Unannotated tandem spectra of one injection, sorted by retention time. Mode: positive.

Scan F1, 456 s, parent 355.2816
# m/z	I(rel)
86.0970	69
125.0014	60
163.0161	44
184.0723	314
185.0727	66
264.2416	45
264.2680	169
265.2758	151
355.2807	999

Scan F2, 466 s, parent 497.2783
# m/z	I(rel)
140.0677	39
184.0720	79
253.0612	23
362.2552	47
371.2647	45
371.7665	28
385.1530	26
441.2130	207
442.2169	66
494.5655	184
495.5699	71
497.2791	999

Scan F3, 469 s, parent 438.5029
# m/z	I(rel)
155.0105	28
163.0154	30
184.0719	176
438.5032	999

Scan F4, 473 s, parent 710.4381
# m/z	I(rel)
86.0983	72
125.0012	21
146.9810	112
184.0724	484
185.0747	82
186.0758	27
443.2528	23
469.2687	29
505.3900	31
525.3923	158
526.3942	54
527.3708	940
528.3747	289
529.3801	69
649.3834	142
650.3898	81
651.3657	999
652.3670	318
653.3723	122
654.3746	22
708.4534	42
710.4375	350

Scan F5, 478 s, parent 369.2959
# m/z	I(rel)
198.9631	30
216.9781	28
311.2938	104
369.2963	999

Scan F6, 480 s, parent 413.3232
# m/z	I(rel)
86.0985	58
125.0005	54
184.0722	200
311.2946	212
413.3200	999

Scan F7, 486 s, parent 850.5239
# m/z	I(rel)
86.0975	39
125.0002	21
146.9816	24
184.0721	999
185.0750	78
341.3048	22
667.4540	145
668.4617	60
669.4697	72
670.4736	32
671.4965	46
672.4978	17
791.4483	198
792.4528	107
793.4617	128
794.4656	48
795.4769	49
846.5488	16
847.5496	44
848.4955	21
848.5699	39
850.5222	214

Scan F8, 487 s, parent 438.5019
# m/z	I(rel)
86.0987	41
184.0732	103
242.2801	28
438.5030	999

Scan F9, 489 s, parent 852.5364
# m/z	I(rel)
86.0977	44
146.9816	55
184.0722	999
185.0751	52
666.4677	13
667.4556	101
668.4603	42
669.4692	127
670.4767	57
671.4911	85
672.4987	32
673.5081	17
791.4478	117
792.4513	51
793.4644	168
794.4670	85
795.4819	112
796.4803	39
797.5061	19
849.5678	16
850.5236	118
852.5380	196

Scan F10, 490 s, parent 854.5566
# m/z	I(rel)
86.0972	38
146.9822	23
184.0723	999
185.0752	60
667.4553	68
668.4578	70
669.4688	90
670.4767	35
671.4904	62
672.4917	22
673.5115	19
791.4526	53
792.4526	77
793.4616	106
794.4688	45
795.4821	74
796.4810	36
797.4930	22
850.5248	25
851.5246	63
852.5375	124
854.5568	132

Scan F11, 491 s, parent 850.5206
# m/z	I(rel)
86.0977	29
146.9816	21
184.0722	999
185.0759	71
341.3040	21
539.3668	16
667.4546	191
668.4568	75
669.4691	74
670.4730	29
671.4882	36
672.4954	15
791.4484	246
792.4518	126
793.4626	106
794.4655	39
795.4819	44
796.4843	18
829.5420	24
847.5585	25
848.5627	40
850.5212	183

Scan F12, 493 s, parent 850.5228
# m/z	I(rel)
86.0964	30
125.0008	16
146.9807	19
184.0723	999
185.0751	75
341.3026	20
667.4538	108
668.4606	49
669.4713	97
670.4747	36
671.4885	33
791.4482	137
792.4531	68
793.4644	140
794.4648	51
795.4780	36
829.5416	16
836.5339	13
846.5507	12
847.5550	30
848.5692	39
850.5212	89

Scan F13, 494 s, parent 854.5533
# m/z	I(rel)
86.0979	37
146.9804	32
184.0722	999
185.0751	54
667.4548	37
668.4559	35
669.4719	106
670.4782	35
671.4883	39
672.4998	18
673.5109	18
791.4441	24
792.4493	45
793.4634	125
794.4699	63
795.4815	48
796.4859	30
797.4985	24
840.5742	17
851.5289	37
852.5340	136
854.5579	96

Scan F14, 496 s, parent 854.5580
# m/z	I(rel)
86.0982	36
146.9828	32
184.0722	999
185.0761	52
667.4562	80
668.4579	91
669.4667	82
670.4752	34
671.4891	35
672.4969	15
673.5073	29
791.4486	55
792.4510	80
793.4624	111
794.4637	41
795.4799	43
796.4882	24
797.5018	26
850.5247	27
851.5240	71
852.5346	108
854.5548	88

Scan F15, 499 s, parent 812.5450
# m/z	I(rel)
86.0984	47
146.9812	141
184.0723	999
185.0753	66
604.5392	20
625.5176	35
626.5218	45
627.5307	30
629.4761	335
630.4794	126
631.4849	36
749.5079	28
750.5153	49
751.5190	23
753.4703	319
754.4731	153
755.4768	36
757.5148	29
808.5845	27
809.5866	91
810.5987	76
812.5439	329

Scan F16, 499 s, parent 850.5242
# m/z	I(rel)
86.0978	115
146.9809	109
184.0722	999
185.0754	73
665.5089	46
667.4551	429
668.4583	194
669.4706	544
670.4741	201
671.4922	122
672.4996	46
789.4441	56
789.5059	45
791.4496	481
792.4507	208
793.4637	700
794.4661	241
795.4814	151
796.4924	40
847.5582	38
848.5670	68
850.5217	372

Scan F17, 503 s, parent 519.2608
# m/z	I(rel)
184.0713	29
215.1022	22
362.2635	38
371.2637	55
371.7620	19
380.2688	19
459.2455	18
516.3975	216
517.4011	53
519.2609	999

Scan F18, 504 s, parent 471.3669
# m/z	I(rel)
251.0456	160
307.1090	144
308.1108	31
363.1704	97
471.3636	999

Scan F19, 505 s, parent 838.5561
# m/z	I(rel)
86.0978	47
146.9815	57
184.0720	999
185.0753	60
651.4552	27
652.4614	45
653.4768	120
654.4791	51
655.4921	207
656.4939	75
657.4991	33
776.4571	45
776.5892	30
777.4675	129
778.4726	55
779.4827	203
780.4880	91
781.4922	39
835.5287	37
835.5955	40
836.5428	137
838.5569	200

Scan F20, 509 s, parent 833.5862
# m/z	I(rel)
86.0974	45
146.9816	117
184.0723	999
185.0750	50
646.4891	49
647.4930	50
649.4476	50
649.5169	67
651.4618	34
653.4775	85
655.4918	58
770.4829	33
771.4867	39
773.4404	49
773.5146	67
775.4515	43
777.4700	105
778.4747	38
779.4834	48
830.5575	96
831.5592	36
833.5865	57

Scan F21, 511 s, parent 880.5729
# m/z	I(rel)
86.0978	73
146.9809	182
184.0724	999
185.0760	79
283.0180	46
341.3013	46
693.4666	43
695.4860	217
696.4875	83
697.5113	324
698.5190	152
699.5187	102
753.4716	56
812.5471	87
818.4710	54
819.4799	304
820.4826	153
821.5010	388
822.5064	222
823.5087	151
878.5524	296
880.5768	543

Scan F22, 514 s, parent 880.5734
# m/z	I(rel)
86.0978	147
146.9809	260
184.0724	999
185.0768	93
675.5299	77
694.4774	56
695.4881	357
696.4875	153
697.5085	513
698.5170	326
699.5206	149
812.5429	62
818.4781	52
819.4808	354
820.4819	204
821.5012	604
822.5006	229
823.5097	179
824.5089	65
877.5484	59
878.5567	371
880.5765	765

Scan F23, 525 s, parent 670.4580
# m/z	I(rel)
157.1083	16
184.0709	35
283.2639	48
309.2858	16
310.2798	17
311.2916	43
312.2952	16
447.2906	15
506.3418	14
667.4229	16
670.4569	999

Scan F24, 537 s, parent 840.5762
# m/z	I(rel)
86.0979	36
146.9807	66
184.0723	999
185.0759	63
653.4756	65
654.4825	73
655.4883	55
657.5078	152
658.5124	68
661.4797	32
777.4687	44
778.4735	90
779.4800	66
780.4839	27
781.5003	170
782.5046	77
783.5102	27
785.4731	27
837.5441	67
838.5563	119
839.0684	27
840.5739	231

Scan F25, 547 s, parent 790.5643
# m/z	I(rel)
86.0973	25
124.9989	13
146.9812	46
184.0723	999
185.0752	77
186.0773	14
603.5361	38
604.5386	19
605.5497	39
606.5532	15
611.4647	115
612.4669	30
613.4816	16
621.4879	13
651.5353	134
652.5408	49
733.5101	14
735.4587	97
736.4628	27
782.5724	21
787.6110	23
790.5718	32

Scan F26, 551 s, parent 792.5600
# m/z	I(rel)
86.0976	30
146.9813	101
184.0722	999
185.0752	62
604.5414	21
605.5488	56
611.4664	83
612.4669	31
613.4833	42
621.4886	28
649.5214	21
651.5358	160
652.5392	85
653.5477	34
733.5153	29
735.4621	67
736.4579	23
737.4801	21
745.4756	22
782.5696	35
783.5764	20
790.5543	36

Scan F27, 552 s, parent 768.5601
# m/z	I(rel)
86.0982	24
95.0868	18
107.0873	17
146.9803	108
164.9906	16
184.0722	999
185.0747	46
239.2350	20
563.5378	30
585.4517	18
625.5144	24
627.5378	265
628.5380	113
629.5425	25
707.4984	115
708.4988	33
709.5150	77
710.5164	35
729.4920	23
745.4780	16
756.5527	16
766.5754	90

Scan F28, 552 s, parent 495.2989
# m/z	I(rel)
184.0742	11
242.2849	8
495.2997	999

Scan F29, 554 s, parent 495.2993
# m/z	I(rel)
90.9755	14
184.0694	14
495.2993	999

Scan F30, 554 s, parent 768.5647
# m/z	I(rel)
86.0987	31
125.0003	13
146.9818	130
184.0722	999
185.0741	39
561.5247	17
563.5383	42
587.4692	10
625.5173	15
626.5266	10
627.5361	161
628.5375	83
629.5473	16
707.4993	67
708.5062	20
709.4423	11
709.5159	80
710.5137	22
711.4464	12
754.5354	15
756.5490	13
766.5734	81

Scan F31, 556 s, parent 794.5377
# m/z	I(rel)
86.0983	39
146.9809	151
184.0722	999
185.0753	55
606.5560	29
611.4646	155
612.4695	62
613.4769	39
621.4844	37
651.5355	240
652.5381	129
653.5493	83
654.5552	40
735.4583	158
736.4630	62
737.4703	38
739.4843	30
745.4814	36
780.5558	50
782.5709	46
792.5875	56
794.5303	108

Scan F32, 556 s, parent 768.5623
# m/z	I(rel)
86.0970	24
95.0861	20
146.9807	153
184.0721	999
185.0761	52
239.2387	18
561.5273	22
563.5379	35
564.5391	22
585.4613	18
625.5134	23
627.5357	200
628.5356	85
629.5458	29
707.4988	66
708.5082	44
709.4490	19
709.5152	114
710.5181	53
711.4602	16
754.5304	18
766.5733	66

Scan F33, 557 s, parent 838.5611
# m/z	I(rel)
86.0974	33
124.9999	19
146.9812	53
184.0721	999
185.0758	74
651.5298	19
652.6034	23
655.4910	115
656.4939	48
657.5060	43
776.5904	23
777.5999	18
779.4856	76
780.4890	40
781.4999	50
782.5032	19
834.5969	20
835.6044	55
835.6594	24
836.5304	21
836.6146	25
838.5595	115

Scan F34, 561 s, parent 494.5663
# m/z	I(rel)
492.5671	26
494.5662	999

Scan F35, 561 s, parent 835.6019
# m/z	I(rel)
86.0981	35
124.9997	12
146.9814	101
184.0721	999
185.0750	49
627.5306	18
648.5021	35
649.5146	88
650.5185	40
651.5328	24
655.4919	43
656.4916	18
772.5001	22
773.5110	81
774.5110	37
775.5093	14
779.4845	47
780.4907	18
831.5724	27
832.5831	104
833.5869	49
835.6071	48

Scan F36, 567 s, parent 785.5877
# m/z	I(rel)
86.0975	28
124.9998	16
146.9813	199
164.9908	13
184.0724	999
185.0755	56
577.5160	50
578.5221	20
598.4897	23
599.4996	88
600.5042	35
605.4921	12
722.4814	19
723.4933	96
724.4991	43
725.4983	12
729.4837	49
730.4865	16
781.5545	17
782.5671	196
783.5722	96
785.5906	19

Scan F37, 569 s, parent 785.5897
# m/z	I(rel)
86.0979	28
124.9997	16
146.9813	189
164.9921	13
184.0725	999
185.0756	54
577.5177	48
578.5214	19
598.4896	19
599.4996	78
600.5037	34
605.4915	15
649.5184	11
722.4852	15
723.4935	85
724.4984	38
729.4857	64
730.4888	22
781.5569	14
782.5677	163
783.5724	86
785.5895	22

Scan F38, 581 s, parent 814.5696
# m/z	I(rel)
86.0967	21
124.9991	18
146.9809	115
184.0724	999
185.0759	72
186.0787	18
207.9965	57
609.5256	21
627.5383	20
631.5055	45
632.5059	17
675.5281	15
755.4985	169
756.5011	62
757.5037	41
759.4637	36
780.5550	14
810.5934	19
811.5991	36
812.5181	107
812.6026	21
814.5742	120

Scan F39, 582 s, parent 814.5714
# m/z	I(rel)
86.0978	22
125.0001	24
146.9814	153
164.0072	17
184.0722	999
185.0764	83
207.9972	44
627.5345	29
629.5489	28
631.5101	36
632.5080	22
635.4976	18
755.5008	180
756.5019	89
757.5123	23
759.4613	44
759.5237	17
780.5673	18
811.5977	28
812.5244	96
812.6015	19
814.5748	139

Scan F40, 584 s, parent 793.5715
# m/z	I(rel)
86.0976	45
120.9653	52
146.9818	209
164.0083	162
184.0722	999
185.0742	48
605.5488	52
613.4805	83
627.5342	47
628.5381	42
649.5188	189
650.5213	92
651.5309	45
653.5485	71
730.4882	74
731.4953	112
737.4726	78
747.4970	87
748.4976	65
780.5553	56
790.5429	162
791.5396	98

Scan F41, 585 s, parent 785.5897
# m/z	I(rel)
86.0980	34
124.9994	19
146.9811	188
164.9919	15
184.0722	999
185.0758	49
279.2667	16
577.5179	41
578.5225	17
598.4888	14
599.4996	64
600.5057	25
605.4908	24
649.5185	10
723.4908	63
724.4979	27
729.4836	87
730.4889	27
781.5600	11
782.5664	104
783.5718	54
785.5873	25

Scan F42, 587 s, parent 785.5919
# m/z	I(rel)
86.0976	32
124.9998	15
146.9812	180
164.9924	15
184.0722	999
185.0756	58
279.2667	17
577.5171	36
578.5228	17
598.4888	11
599.4995	62
600.5034	25
605.4915	24
722.4815	10
723.4915	68
724.4986	29
729.4840	102
730.4875	31
781.5558	11
782.5648	114
783.5722	52
785.5878	24

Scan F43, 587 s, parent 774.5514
# m/z	I(rel)
86.0989	57
120.9656	78
146.9818	478
164.0069	170
184.0721	999
185.0755	58
279.2686	95
361.2748	44
385.2728	269
386.2735	67
392.2910	44
491.2519	86
575.5046	243
597.4888	369
633.5272	55
721.4799	300
731.5000	191
732.5024	64
770.8420	46
771.1837	78
771.5118	92
774.5503	235

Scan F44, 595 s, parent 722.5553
# m/z	I(rel)
109.1005	12
124.9997	17
184.0721	721
185.0744	49
542.4905	12
577.5111	14
578.5222	104
579.5204	32
666.4941	12
719.4727	12
719.5698	21
720.0059	19
720.5115	12
720.5953	28
722.5561	999

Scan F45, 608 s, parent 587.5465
# m/z	I(rel)
587.5482	999

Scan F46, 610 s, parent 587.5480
# m/z	I(rel)
158.9619	38
226.9512	39
587.5494	999

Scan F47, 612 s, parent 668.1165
# m/z	I(rel)
283.2621	999
284.2658	177
309.2781	65
311.2941	804
312.3020	175
666.6049	69
668.1185	879

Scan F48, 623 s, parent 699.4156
# m/z	I(rel)
158.9638	92
184.0711	63
226.9503	217
311.2939	85
312.2992	52
697.1343	91
697.4561	71
697.8185	60
699.4160	999

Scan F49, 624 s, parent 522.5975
# m/z	I(rel)
184.8887	42
520.5842	154
522.5971	999

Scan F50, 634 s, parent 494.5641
# m/z	I(rel)
90.9784	41
158.9661	32
226.9541	28
270.3088	16
492.5468	105
494.5656	999

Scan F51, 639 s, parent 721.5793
# m/z	I(rel)
158.9620	41
184.0713	74
216.9201	39
226.9511	114
347.2903	46
397.2739	999
398.2757	304
399.2733	37
718.5294	42
719.4493	58
721.5785	811

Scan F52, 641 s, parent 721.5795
# m/z	I(rel)
90.9763	52
129.9887	44
184.0711	185
226.9483	251
347.2899	91
397.2120	57
397.2715	932
398.2753	188
399.2728	89
719.4631	54
721.5798	999

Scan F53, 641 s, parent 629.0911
# m/z	I(rel)
90.9791	52
129.9861	37
158.9630	40
226.9483	87
255.2362	71
283.2610	216
311.2875	45
370.3303	63
626.5745	118
627.4823	37
627.5775	60
629.0968	999

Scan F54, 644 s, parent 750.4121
# m/z	I(rel)
184.0719	43
226.9526	45
361.2719	91
392.2926	28
611.5459	26
709.2320	26
709.3815	999
710.3849	498
711.3818	547
712.3001	20
712.3869	156
713.3804	25
750.4196	20

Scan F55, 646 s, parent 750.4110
# m/z	I(rel)
149.1326	13
158.9632	15
184.0734	38
216.9239	12
226.9512	28
361.2704	40
385.2720	25
392.2847	15
693.3463	26
709.2506	27
709.3842	999
710.2988	29
710.3853	452
711.3842	556
712.3843	208
713.3845	50
747.5084	22
750.4119	13

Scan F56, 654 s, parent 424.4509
# m/z	I(rel)
90.9784	37
200.1990	125
424.4510	999

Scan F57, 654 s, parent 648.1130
# m/z	I(rel)
226.9501	48
648.1093	999

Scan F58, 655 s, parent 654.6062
# m/z	I(rel)
158.9638	66
216.9208	66
226.9508	95
255.2313	83
269.2464	554
270.2484	72
283.2621	999
284.2649	124
297.2764	773
298.2802	213
311.2933	477
312.2955	167
575.4310	35
586.5206	105
587.5125	62
654.6049	558

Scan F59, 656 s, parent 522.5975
# m/z	I(rel)
252.2666	29
264.2661	235
265.2714	50
270.3154	66
282.2804	80
520.5782	110
522.5976	999

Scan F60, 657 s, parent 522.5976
# m/z	I(rel)
158.9629	32
252.2661	41
264.2662	409
265.2695	47
270.3124	29
282.2784	56
520.4724	27
520.5828	92
522.5975	999

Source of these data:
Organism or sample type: Mus musculus
Acquired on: impact
Preparation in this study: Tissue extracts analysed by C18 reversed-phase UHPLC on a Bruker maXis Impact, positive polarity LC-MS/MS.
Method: C18 RP-UHPLC positive maXis Impact
Material: uterus
Treatment: GBS colonization
